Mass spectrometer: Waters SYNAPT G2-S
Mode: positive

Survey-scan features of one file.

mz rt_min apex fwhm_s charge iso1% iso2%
144.982 0.33 1.5e4 5 1 5 41
217.104 0.33 1.0e4 5 - - -
103.955 0.33 5.9e3 5 - - -
121.966 0.33 5.3e3 5 - - -
349.183 3.12 3.8e3 5 - - -
393.210 3.43 4.9e3 3 1 18 -
437.236 3.70 5.7e3 4 1 22 -
481.262 3.97 5.8e3 4 - - -
476.306 3.97 3.5e3 4 - - -
525.288 4.19 7.1e3 4 1 30 -
569.316 4.39 7.2e3 5 1 22 -
564.359 4.39 4.0e3 5 1 27 -
613.341 4.58 6.6e3 4 1 28 -
608.385 4.58 4.0e3 3 1 27 -
652.411 4.76 3.5e3 5 1 28 -
362.191 4.91 5.4e3 4 2 33 -
351.201 4.91 3.5e3 4 2 52 -
384.204 5.03 6.8e3 4 2 42 -
373.214 5.03 4.3e3 4 2 37 -
406.218 5.11 8.5e3 3 2 45 -
403.740 5.11 6.2e3 3 - - -
395.227 5.11 4.7e3 3 2 42 -
428.231 5.18 1.1e4 4 2 26 -
425.754 5.18 7.0e3 3 1 22 -
417.241 5.18 5.0e3 3 2 32 -
450.244 5.23 1.3e4 3 2 40 -
447.766 5.23 1.3e4 3 2 42 -
439.253 5.23 4.7e3 6 2 47 -
445.288 5.23 4.0e3 3 - - -
436.775 5.23 4.0e3 3 - - -
472.257 5.28 1.2e4 3 2 39 -
469.780 5.28 1.1e4 3 1 15 -
461.266 5.28 3.3e3 3 2 53 -
494.270 5.32 9.6e3 3 2 40 -
491.792 5.32 9.5e3 3 - - -
213.147 5.74 1.0e4 6 1 9 -
143.040 5.77 5.2e3 239 - - -
102.014 5.86 5.4e3 254 - - -
226.181 5.87 3.4e3 3 - - -
485.782 6.08 3.4e3 4 - - -
